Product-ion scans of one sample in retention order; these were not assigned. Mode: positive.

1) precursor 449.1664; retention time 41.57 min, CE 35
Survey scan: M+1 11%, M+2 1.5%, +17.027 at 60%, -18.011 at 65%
      m/z        RA
  431.331       100
  398.127        24
  308.045        14
  334.162        14
  404.478        14
  405.307        12
  391.410        11
  439.993        11
  430.268         9
  160.895         8
  265.231         8
  381.965         7

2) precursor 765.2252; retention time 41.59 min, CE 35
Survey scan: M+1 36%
      m/z        RA
  559.192       100
  323.250        94
  311.215        78
  541.133        40
  735.231        30
  325.245        30
  523.302        15
  340.836        15
  589.014        14
  291.205        12
  324.209        10
  535.216         9
  279.327         8
  571.311         8

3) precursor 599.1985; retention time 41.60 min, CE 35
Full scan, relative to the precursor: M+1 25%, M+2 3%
      m/z        RA
  563.225       100
  581.106        93
  461.140        21
  527.263        11
  545.138        10
  479.111         9
  515.120         6
  485.252         5
  431.225         2

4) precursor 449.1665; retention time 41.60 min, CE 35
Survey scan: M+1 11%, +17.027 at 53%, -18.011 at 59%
      m/z        RA
  431.106       100
  343.013        30
  440.185        24
  365.089        20
  405.363        18
  384.932        17
  384.239        16
  287.046        16
  238.300        13
  320.153        12
  242.936        11
  222.871        11
  283.311        11
  229.109        10

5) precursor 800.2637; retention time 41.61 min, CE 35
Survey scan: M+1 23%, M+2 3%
      m/z        RA
  765.156       100
  559.220        47
  323.121        31
  311.171        30
  735.200        18
  341.149        15
  764.427        13
  541.245        12
  279.152         9
  325.333         9
  474.133         5
  401.249         5
  529.189         4
  782.332         4

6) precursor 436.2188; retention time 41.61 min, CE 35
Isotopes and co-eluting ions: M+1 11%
      m/z        RA
  211.159       100
  400.826        40
  418.158        36
  391.037        23
  229.036        16
  414.013        12
  427.074        10
  390.383        10
  417.325         9
  405.156         9
  274.178         8
  154.966         7
  347.289         7
  398.755         7

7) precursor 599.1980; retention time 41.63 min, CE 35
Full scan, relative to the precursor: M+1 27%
      m/z        RA
  563.179       100
  581.094        95
  461.144        19
  527.188        11
  545.148        10
  479.086         9
  515.128         4
  485.253         4

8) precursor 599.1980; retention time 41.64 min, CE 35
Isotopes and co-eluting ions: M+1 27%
      m/z        RA
  582.197       100
  564.311        82
  581.084        41
  563.346        33
  462.196        14
  528.217         8
  546.292         8
  461.173         7
  480.247         6
  471.268         4
  486.176         4
  515.542         3
  479.390         3
  438.156         3

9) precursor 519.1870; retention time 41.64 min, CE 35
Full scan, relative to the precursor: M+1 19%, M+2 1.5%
      m/z        RA
  356.790       100
  271.046        92
  501.380        76
  509.860        60
  357.426        48
  343.348        36
  355.233        34
  454.511        30
  324.183        28
  326.869        27
  319.178        25
  500.292        23
  475.523        22
  489.128        21

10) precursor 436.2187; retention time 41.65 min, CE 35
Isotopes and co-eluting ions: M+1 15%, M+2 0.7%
      m/z        RA
  211.110       100
  401.145        45
  427.075        42
  418.320        28
  362.737        24
  383.086        19
  273.174        12
  391.093        11
  399.380        11
  398.695        10
  371.695        10
  347.344         8
  373.351         8
  164.957         7

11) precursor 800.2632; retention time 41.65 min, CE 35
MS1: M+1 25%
      m/z        RA
  764.997       100
  559.193        47
  323.163        24
  735.169        23
  311.197        21
  523.276        16
  341.132        15
  541.173        10
  325.210         6
  782.269         6
  637.328         6
  279.181         5
  781.337         3
  291.156         3

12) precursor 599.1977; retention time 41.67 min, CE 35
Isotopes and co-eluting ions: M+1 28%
      m/z        RA
  582.209       100
  564.282        96
  581.542        56
  462.124        21
  546.333        19
  563.305        17
  528.234        13
  480.005         6
  479.097         5
  461.148         5
  435.369         4
  516.089         3
  486.156         2
  541.994         2

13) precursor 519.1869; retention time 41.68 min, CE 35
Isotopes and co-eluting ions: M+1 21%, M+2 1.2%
      m/z        RA
  357.181       100
  343.339        58
  501.309        53
  271.148        29
  454.219        16
  356.202        15
  438.839        14
  324.338        14
  387.310        11
  473.332        11
  372.397         8
  351.354         8
  429.811         7
  504.324         7

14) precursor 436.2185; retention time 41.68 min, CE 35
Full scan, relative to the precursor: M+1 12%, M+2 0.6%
      m/z        RA
  211.133       100
  401.104        38
  418.326        33
  383.076        27
  427.036        21
  228.957        19
  362.813        16
  390.727        15
  273.217        15
  274.172        13
  417.399        13
  398.794        12
  137.022        12
  391.357         7

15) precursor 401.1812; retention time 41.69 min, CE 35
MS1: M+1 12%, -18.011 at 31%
      m/z        RA
  383.159       100
  364.988         9
  391.957         4
  357.303         4
  355.072         3
  347.221         2
  272.129         2

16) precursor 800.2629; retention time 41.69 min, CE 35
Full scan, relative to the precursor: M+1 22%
      m/z        RA
  765.154       100
  559.192        75
  311.146        41
  735.170        28
  323.265        25
  764.444        20
  541.113        16
  341.007        12
  472.897         7
  325.141         7
  589.135         7
  781.673         7
  782.385         7
  523.192         7

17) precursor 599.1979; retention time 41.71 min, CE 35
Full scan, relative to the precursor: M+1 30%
      m/z        RA
  564.296       100
  582.263        95
  581.443        37
  563.217        16
  462.235        12
  528.219         8
  546.259         6
  480.108         5
  516.144         4
  471.178         4
  486.229         3
  453.352         2

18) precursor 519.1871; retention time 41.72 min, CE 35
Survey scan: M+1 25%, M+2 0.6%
      m/z        RA
  357.192       100
  271.020        32
  501.371        31
  356.153        17
  324.209        12
  390.435        10
  392.148         9
  452.034         7
  194.982         6
  487.351         6
  323.384         6
  438.331         5
  509.828         5
  275.284         5

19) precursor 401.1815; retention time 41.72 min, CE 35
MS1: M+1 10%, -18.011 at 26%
      m/z        RA
  383.184       100
  365.092         5
  369.211         3
  243.185         3
  347.259         2
  355.299         2

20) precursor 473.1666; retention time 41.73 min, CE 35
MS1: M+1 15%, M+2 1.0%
      m/z        RA
  429.281       100
  320.863        87
  455.289        64
  408.437        52
  387.149        49
  261.004        32
  412.971        19
  225.071        18
  463.877        18
  369.273        17
  230.857        15
  344.099        15
  377.441        13
  445.303        10

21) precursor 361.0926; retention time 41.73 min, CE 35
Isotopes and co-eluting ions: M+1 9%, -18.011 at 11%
      m/z        RA
  343.221       100
  351.823        27
  187.199        19
  344.253        16
  239.010        14
  333.222        12
  352.794        10
  318.851         9
  200.249         8
  131.169         8
  146.928         7
  323.910         7
  313.181         7
  323.138         5

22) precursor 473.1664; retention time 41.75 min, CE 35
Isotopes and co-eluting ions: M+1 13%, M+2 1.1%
      m/z        RA
  429.153       100
  320.976        69
  387.159        36
  260.987        33
  455.196        32
  413.037        31
  408.310        25
  265.085        18
  311.152        18
  309.217        10
  369.082        10
  428.247         9
  267.035         7
  366.978         6

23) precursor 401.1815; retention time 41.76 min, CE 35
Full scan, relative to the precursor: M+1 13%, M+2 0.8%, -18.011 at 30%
      m/z        RA
  383.162       100
  365.057         7
  298.326         2
  355.237         2
  219.268         2

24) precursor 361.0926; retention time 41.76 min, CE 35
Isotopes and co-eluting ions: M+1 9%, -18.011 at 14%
      m/z        RA
  343.190       100
  352.120        39
  297.175        17
  269.108        12
  330.192        11
  181.194         8
  296.300         8
  301.234         8
  221.002         8
  342.242         8
  288.057         7
  315.090         7
  314.040         6
  130.045         5

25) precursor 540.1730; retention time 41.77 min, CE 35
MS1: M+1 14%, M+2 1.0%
      m/z        RA
  343.219       100
  360.957        71
  522.132        55
  475.750        23
  377.937        19
  530.756        15
  531.526        11
  466.787         8
  495.191         7
  510.271         7
  423.249         7
  499.666         6
  408.065         4
  515.245         4

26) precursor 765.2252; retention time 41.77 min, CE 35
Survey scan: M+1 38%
      m/z        RA
  560.085       100
  324.243        87
  323.254        66
  736.086        48
  519.194        43
  542.402        41
  311.259        38
  312.174        38
  325.169        38
  590.040        34
  748.326        34
  749.332        32
  313.169        28
  735.457        27

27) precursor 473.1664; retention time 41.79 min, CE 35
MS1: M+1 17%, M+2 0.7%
      m/z        RA
  321.002       100
  429.248        98
  413.023        37
  455.282        28
  387.072        25
  260.983        22
  456.294        19
  454.657        13
  259.049        11
  384.137        10
  426.863        10
  464.467        10
  352.823         9
  369.079         8

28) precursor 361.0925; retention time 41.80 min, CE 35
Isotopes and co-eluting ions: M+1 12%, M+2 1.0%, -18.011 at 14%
      m/z        RA
  342.973       100
  352.133        14
  329.271        13
  315.081        11
  309.384        10
  325.001         9
  187.107         7
  328.108         6
  323.175         6
  316.003         6
  297.268         6
  176.905         6
  343.695         6
  232.227         5

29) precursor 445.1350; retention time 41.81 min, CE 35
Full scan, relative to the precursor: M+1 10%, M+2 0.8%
      m/z        RA
  427.250       100
  305.202        31
  197.021        26
  239.087        23
  263.178        21
  220.959        18
  409.020        18
  391.134        16
  399.213        12
  284.043        11
  401.766        10
  298.147        10
  379.797         9
  202.947         9

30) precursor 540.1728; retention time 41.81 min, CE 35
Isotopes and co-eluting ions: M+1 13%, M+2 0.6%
      m/z        RA
  343.247       100
  361.069        66
  378.022        27
  475.749        26
  522.318        19
  496.352        14
  360.420        13
  493.376        11
  531.018         9
  502.812         8
  449.395         8
  465.918         7
  466.863         7
  504.249         7

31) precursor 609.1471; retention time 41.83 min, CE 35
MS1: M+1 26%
      m/z        RA
  271.067       100
  433.187         7

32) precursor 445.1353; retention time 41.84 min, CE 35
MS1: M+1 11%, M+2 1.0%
      m/z        RA
  427.261       100
  263.083        50
  221.018        41
  426.408        33
  239.065        29
  305.142        28
  197.221        28
  409.141        23
  422.828        12
  369.713        10
  371.953        10
  401.279        10
  316.223         9
  391.192         9

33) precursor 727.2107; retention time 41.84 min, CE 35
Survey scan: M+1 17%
      m/z        RA
  271.088       100
  565.097        60
  433.118        59
  403.325         5
  595.203         2

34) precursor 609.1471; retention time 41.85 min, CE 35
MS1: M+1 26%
      m/z        RA
  271.132       100
  272.110        26
  433.126         7
  434.123         3

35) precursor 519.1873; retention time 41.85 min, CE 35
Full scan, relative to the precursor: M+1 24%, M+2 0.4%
      m/z        RA
  373.099       100
  355.273        78
  502.358        66
  337.130        44
  358.257        33
  341.172        29
  325.044        27
  472.367        27
  455.356        23
  501.483        20
  340.220        19
  395.352        19
  458.897        18
  310.330        16

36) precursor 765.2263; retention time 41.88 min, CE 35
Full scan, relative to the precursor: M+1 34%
      m/z        RA
  559.159       100
  323.119        97
  311.232        72
  541.369        35
  523.190        34
  589.236        21
  735.367        18
  419.392        17
  291.312        16
  325.312        16
  734.740        14
  529.195        14
  340.953        14
  579.094        11

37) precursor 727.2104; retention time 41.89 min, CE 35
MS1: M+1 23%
      m/z        RA
  271.065       100
  433.135        67
  565.115        63
  403.273         6

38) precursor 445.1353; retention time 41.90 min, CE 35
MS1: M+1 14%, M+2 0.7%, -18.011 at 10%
      m/z        RA
  427.313       100
  263.160        31
  239.259        27
  305.146        19
  426.350        14
  197.148        14
  221.090        13
  435.858        11
  414.436         9
  391.198         9
  259.209         9
  286.885         8
  409.159         6
  371.840         6

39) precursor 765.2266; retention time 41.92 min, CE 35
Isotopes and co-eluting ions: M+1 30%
      m/z        RA
  559.139       100
  735.134       100
  323.212        84
  311.188        83
  541.283        46
  746.168        44
  747.239        44
  589.292        34
  523.399        32
  291.213        29
  505.227        23
  602.371        23
  751.858        21
  395.365        16

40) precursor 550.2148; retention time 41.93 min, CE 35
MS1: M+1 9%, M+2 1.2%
      m/z        RA
  195.132       100
  532.224        26
  387.170        12
  321.007        10
  531.542         9
  540.860         9
  388.169         8
  210.133         8
  209.152         6
  338.937         5
  522.641         5
  533.071         5
  375.343         5
  357.103         4

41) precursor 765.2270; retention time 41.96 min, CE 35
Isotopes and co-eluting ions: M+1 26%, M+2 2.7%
      m/z        RA
  311.136       100
  747.340        90
  721.234        67
  323.232        56
  735.030        53
  736.660        47
  717.218        45
  753.010        44
  291.096        42
  341.086        41
  251.155        41
  531.625        39
  559.142        38
  521.381        31

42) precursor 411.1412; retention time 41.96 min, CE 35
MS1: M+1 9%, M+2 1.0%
      m/z        RA
  393.299       100
  349.159         4
  375.276         4
  365.073         2
  401.826         2

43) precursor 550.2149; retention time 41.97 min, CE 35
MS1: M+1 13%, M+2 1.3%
      m/z        RA
  195.086       100
  532.177        31
  531.276        27
  387.174        13
  505.911        12
  388.447        11
  320.921        10
  375.302         7
  209.123         7
  373.163         5
  163.043         5
  358.081         5
  429.429         5
  513.425         5

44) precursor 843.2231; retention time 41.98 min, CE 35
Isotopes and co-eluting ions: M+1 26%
      m/z        RA
  711.244       100
  463.245        84
  681.218        64
  549.182        57
  301.122        44
  595.188        11
  286.132         7
  433.121         4
  625.117         4
  505.214         4
  824.907         2

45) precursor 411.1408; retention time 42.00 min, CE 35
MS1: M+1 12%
      m/z        RA
  393.150       100
  349.193         5
  375.244         3

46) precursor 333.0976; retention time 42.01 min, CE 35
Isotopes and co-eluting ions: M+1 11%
      m/z        RA
  154.930       100
  315.103        52
  195.085        15
  160.995        14
  177.076        12
  126.892        10
  283.089         9
  138.998         5
  179.038         4
  193.087         3
  297.165         2

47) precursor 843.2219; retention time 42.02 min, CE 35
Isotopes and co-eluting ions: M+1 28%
      m/z        RA
  711.199       100
  681.336        75
  463.247        74
  549.192        63
  301.180        39
  595.252        17
  680.719         9
  505.168         6
  825.449         6
  286.092         6
  824.510         5
  625.207         4
  666.303         4
  433.181         3

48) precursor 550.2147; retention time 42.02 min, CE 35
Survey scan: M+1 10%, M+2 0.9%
      m/z        RA
  195.081       100
  532.365        68
  531.361        44
  388.096        21
  468.940        15
  387.319        15
  338.956        13
  420.297        12
  514.262        11
  506.433        11
  343.128        11
  484.233        10
  513.318         9
  461.181         9

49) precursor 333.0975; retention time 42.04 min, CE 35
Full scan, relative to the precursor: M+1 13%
      m/z        RA
  154.968       100
  315.108        49
  160.978        17
  195.079        15
  177.000        13
  126.920        10
  283.142         9
  139.053         5
  178.961         3
  193.044         2
  297.193         2

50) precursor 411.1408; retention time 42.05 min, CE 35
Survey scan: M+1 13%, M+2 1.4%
      m/z        RA
  393.220       100
  349.280         7
  375.196         5

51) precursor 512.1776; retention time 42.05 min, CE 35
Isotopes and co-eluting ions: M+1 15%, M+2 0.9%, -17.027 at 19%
      m/z        RA
  333.172       100
  365.295        62
  494.344        21
  245.156        10
  383.271         9
  448.258         8
  437.196         7
  338.390         7
  458.696         6
  468.337         6
  349.935         5
  334.843         4
  295.204         4
  451.297         3

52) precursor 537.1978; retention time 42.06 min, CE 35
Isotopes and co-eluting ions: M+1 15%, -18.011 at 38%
      m/z        RA
  519.370       100
  361.359        47
  528.268        43
  416.972        41
  379.078        22
  309.006        21
  271.175        18
  325.223        17
  464.487        15
  496.013        15
  301.017        14
  307.858        12
  515.167        11
  241.052        11

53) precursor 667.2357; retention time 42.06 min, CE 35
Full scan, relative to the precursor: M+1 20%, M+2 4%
      m/z        RA
  513.245       100
  634.301        88
  249.146        59
  381.046        55
  649.234        49
  635.447        28
  362.962        18
  535.159        14
  285.231        14
  569.290         9
  573.117         9
  326.124         8
  538.452         7
  491.281         7

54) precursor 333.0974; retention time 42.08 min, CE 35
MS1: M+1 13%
      m/z        RA
  154.903       100
  315.051        51
  161.053        16
  195.068        13
  176.995        12
  127.013        10
  283.104         8
  139.015         5
  179.047         3
  193.022         2

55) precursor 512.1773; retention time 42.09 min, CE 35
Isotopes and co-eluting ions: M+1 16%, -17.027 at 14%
      m/z        RA
  333.188       100
  365.331        44
  494.383        11
  308.201         6
  437.287         5
  382.907         4

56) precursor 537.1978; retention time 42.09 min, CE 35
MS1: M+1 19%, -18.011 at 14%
      m/z        RA
  519.331       100
  308.926        57
  518.415        44
  472.255        36
  375.263        25
  372.255        21
  410.294        21
  491.329        20
  415.074        19
  234.160        19
  313.061        16
  520.068        16
  248.892        15
  319.005        14

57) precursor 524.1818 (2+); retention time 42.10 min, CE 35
      m/z        RA
  459.748       100
  450.792        51
  486.760        25
  408.231        15
  515.328        13
  370.759         9
  740.435         6
  418.279         6
  460.385         6
  441.856         5
  506.314         5
  386.425         4
  240.116         4
  790.163         3

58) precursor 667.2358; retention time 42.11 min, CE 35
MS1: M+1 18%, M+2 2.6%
      m/z        RA
  513.201       100
  634.462        67
  249.201        65
  635.417        42
  380.932        31
  649.426        26
  285.212        19
  535.123        17
  287.136        12
  286.206        12
  363.266        11
  617.349        10
  572.305         8
  631.509         8

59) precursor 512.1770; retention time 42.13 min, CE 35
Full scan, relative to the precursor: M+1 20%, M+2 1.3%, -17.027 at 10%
      m/z        RA
  333.140       100
  365.278        29
  437.269         6
  494.087         6
  350.210         5
  494.803         4
  383.086         3
  308.027         3
  179.048         3
  317.340         3
  155.131         3
  503.394         2
  449.044         2

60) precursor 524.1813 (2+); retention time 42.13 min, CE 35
      m/z        RA
  459.774       100
  450.801        52
  486.718        22
  408.212        12
  515.231        10
  370.770         7
  418.280         5
  240.157         5
  441.847         4
  790.360         4
  386.486         4
  515.894         3
  506.187         3
  740.420         3

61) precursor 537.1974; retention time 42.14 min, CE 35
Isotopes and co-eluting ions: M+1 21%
      m/z        RA
  519.325       100
  518.550        28
  491.297        15
  478.137        14
  391.655        14
  463.082        13
  493.153        12
  473.473        12
  527.913        10
  509.300        10
  417.189        10
  489.520         9
  433.155         9
  375.121         9

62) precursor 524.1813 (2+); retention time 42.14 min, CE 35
      m/z        RA
  459.907       100
  450.945        44
  486.964        23
  515.457        11
  408.279         9
  441.969         5
  370.739         4
  418.257         3
  240.269         3
  408.896         3
  506.402         3
  386.619         2
  740.326         2
  661.234         2

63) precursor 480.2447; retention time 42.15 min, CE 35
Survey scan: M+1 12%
      m/z        RA
  462.271       100
  351.305        75
  415.688        40
  463.390        39
  176.930        39
  364.231        30
  434.302        29
  356.261        27
  378.011        26
  435.360        22
  444.741        20
  390.419        18
  350.299        18
  218.927        18

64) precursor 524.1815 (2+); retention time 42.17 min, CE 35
      m/z        RA
  459.749       100
  450.791        50
  486.763        26
  408.313        12
  515.212         8
  370.660         8
  441.781         4
  506.258         4
  240.243         4
  740.275         4
  515.875         4
  418.358         4
  460.389         4
  790.187         4

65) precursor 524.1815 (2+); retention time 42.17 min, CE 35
      m/z        RA
  459.924       100
  450.950        44
  408.386        12
  486.736        12
  515.452        10
  487.352         8
  370.893         6
  441.940         5
  418.240         4
  240.271         4
  506.420         3
  740.284         3
  483.170         2

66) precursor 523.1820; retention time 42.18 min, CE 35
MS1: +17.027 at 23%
      m/z        RA
  505.260       100
  479.501        87
  477.383        54
  315.137        52
  487.446        43
  376.741        37
  300.079        26
  433.374        24
  424.928        23
  347.189        22
  493.370        22
  495.332        19
  329.971        19
  358.310        18

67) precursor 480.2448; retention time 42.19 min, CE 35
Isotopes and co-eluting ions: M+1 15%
      m/z        RA
  462.371       100
  471.477        50
  351.178        48
  406.397        34
  270.335        16
  150.953        15
  417.463        15
  340.128        13
  407.365        12
  387.961        12
  397.959        11
  463.788        11
  345.288        11
  445.363        10

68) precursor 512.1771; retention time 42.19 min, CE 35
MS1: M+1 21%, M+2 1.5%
      m/z        RA
  334.152       100
  333.181        60
  494.805        45
  287.207        22
  365.193        21
  495.474        14
  251.154        11
  474.565        10
  366.322         8
  381.258         8
  282.108         7
  449.405         6
  295.319         6
  384.297         6

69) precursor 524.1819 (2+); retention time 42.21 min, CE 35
      m/z        RA
  459.891       100
  450.952        47
  486.953        20
  408.505        13
  370.867         7
  515.237         6
  515.937         6
  442.013         5
  418.327         4
  240.200         4
  740.316         3
  506.411         3
  386.563         3
  790.232         3

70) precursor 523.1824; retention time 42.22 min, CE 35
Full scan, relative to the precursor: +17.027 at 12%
      m/z        RA
  315.084       100
  479.223        96
  505.391        69
  502.804        67
  476.691        52
  491.240        33
  207.000        32
  459.305        27
  450.133        26
  506.072        25
  497.194        23
  394.294        23
  514.465        21
  190.122        19

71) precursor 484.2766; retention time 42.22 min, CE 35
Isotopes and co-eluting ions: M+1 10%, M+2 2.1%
      m/z        RA
  466.408       100
  448.356        12
  420.447         4
  422.454         3
  438.352         2
  366.378         2

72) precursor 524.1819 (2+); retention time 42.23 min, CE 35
      m/z        RA
  459.957       100
  451.019        40
  487.005        20
  515.488        12
  408.475        11
  460.791        10
  370.929         6
  451.833         6
  441.993         4
  240.217         3
  506.435         3
  418.262         3
  487.808         2
  516.425         2

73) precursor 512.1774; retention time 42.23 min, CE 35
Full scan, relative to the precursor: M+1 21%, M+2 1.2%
      m/z        RA
  334.072       100
  333.039        60
  495.300        52
  287.208        36
  269.190        24
  447.733        12
  215.081        12
  392.471        12
  366.309        12
  424.394        10
  294.983         8
  503.081         7
  365.244         7
  252.234         7

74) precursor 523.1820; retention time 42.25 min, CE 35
      m/z        RA
  505.392       100
  479.099        62
  315.140        56
  477.417        31
  218.007        23
  504.355        17
  451.091        16
  495.318        15
  444.432        14
  414.184        11
  419.350        10

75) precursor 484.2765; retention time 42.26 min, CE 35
      m/z        RA
  466.401       100
  448.396        12
  420.378         4
  422.340         3
  366.359         2

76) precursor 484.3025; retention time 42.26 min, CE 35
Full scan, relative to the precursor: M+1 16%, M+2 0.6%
      m/z        RA
  466.400       100
  448.486        13
  420.455         5
  366.258         2
  422.494         2

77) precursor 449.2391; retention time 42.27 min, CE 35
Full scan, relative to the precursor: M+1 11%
      m/z        RA
  431.333       100
  443.146        34
  368.334        22
  361.235        22
  375.727        21
  427.458        20
  310.188        17
  405.300        15
  433.849        15
  303.304        11
  250.982        10
  413.318         9
  350.364         9
  439.851         9

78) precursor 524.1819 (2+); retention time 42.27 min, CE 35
      m/z        RA
  459.911       100
  450.998        44
  486.989        16
  408.493        12
  515.487        11
  460.823         9
  370.935         7
  451.911         5
  441.963         4
  240.190         3
  418.258         3
  506.480         3
  386.600         2
  740.247         2

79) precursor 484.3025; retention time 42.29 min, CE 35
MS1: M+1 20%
      m/z        RA
  466.380       100
  448.432        12
  420.423         4
  422.501         2
  438.525         2
  366.348         2

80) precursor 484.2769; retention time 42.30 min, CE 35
      m/z        RA
  466.383       100
  448.400        12
  420.445         5
  366.328         3

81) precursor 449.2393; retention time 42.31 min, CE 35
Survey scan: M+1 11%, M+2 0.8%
      m/z        RA
  431.400       100
  430.739        56
  432.430        42
  403.239        40
  413.425        35
  251.129        34
  404.380        33
  402.317        23
  419.391        20
  405.243        20
  418.285        20
  317.018        19
  363.379        16
  344.054        15

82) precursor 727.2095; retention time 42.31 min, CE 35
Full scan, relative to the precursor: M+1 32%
      m/z        RA
  565.096       100
  271.129        95
  433.124        94
  566.228        13
  434.181        11
  272.116         8
  403.258         4
  595.177         2

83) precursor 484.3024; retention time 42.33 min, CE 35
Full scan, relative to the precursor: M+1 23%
      m/z        RA
  466.385       100
  448.405        12
  420.475         4
  422.366         3
  366.265         2

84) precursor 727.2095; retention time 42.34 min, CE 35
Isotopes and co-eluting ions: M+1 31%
      m/z        RA
  565.171       100
  271.041       100
  433.123        92
  403.242         3
  595.330         3
  709.066         2
  415.039         2

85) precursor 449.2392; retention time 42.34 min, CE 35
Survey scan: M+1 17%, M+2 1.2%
      m/z        RA
  431.171       100
  405.174        47
  317.361        34
  343.083        23
  387.695        20
  433.292        20
  300.286        15
  403.274        14
  217.958        14
  384.182        12
  318.259        10
  333.298         9
  338.132         9
  275.249         9

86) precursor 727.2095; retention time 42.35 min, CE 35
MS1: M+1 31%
      m/z        RA
  565.136       100
  271.053        88
  433.100        78
  566.242        12
  434.192        12
  272.099         5
  403.281         4

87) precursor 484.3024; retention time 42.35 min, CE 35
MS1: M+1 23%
      m/z        RA
  466.444       100
  467.369        45
  448.389        12
  449.491         5
  420.400         4
  422.439         3
  366.322         2
  421.395         2
  404.473         2

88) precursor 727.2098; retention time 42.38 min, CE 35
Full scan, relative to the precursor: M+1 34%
      m/z        RA
  565.114       100
  433.085        82
  271.070        76
  434.073        11
  566.160        11
  272.062         5
  403.183         3
  709.319         3
  595.035         2

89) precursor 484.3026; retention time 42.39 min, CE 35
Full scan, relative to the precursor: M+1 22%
      m/z        RA
  466.392       100
  467.390        51
  448.407        13
  449.398         5
  420.318         4
  366.385         3
  422.426         2
  421.392         2
  404.417         2

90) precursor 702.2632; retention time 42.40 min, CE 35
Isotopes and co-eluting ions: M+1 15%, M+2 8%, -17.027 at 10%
      m/z        RA
  522.791       100
  315.130        87
  477.028        51
  683.245        14
  684.261         9
  658.314         8
  475.842         8
  659.856         7
  639.311         7
  690.226         6
  666.148         6
  469.841         5
  612.249         5
  305.246         4

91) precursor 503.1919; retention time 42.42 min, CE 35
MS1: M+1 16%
      m/z        RA
  323.142       100
  485.261        37
  341.233        35
  311.138        31
  371.301        25
  487.889         9
  438.074         9
  307.757         8
  340.117         7
  431.490         6
  291.353         6
  486.205         6
  438.798         5
  494.439         5

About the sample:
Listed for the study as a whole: Petroselinum crispum, blank sample
Mass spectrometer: LTQ-FT (Thermo Fisher Scientific)
This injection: cultivar: Paramount; treatment: cultivation shelf grown; organism: Petroselinum crispum
Data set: LC-MS analysis of parsley
Repository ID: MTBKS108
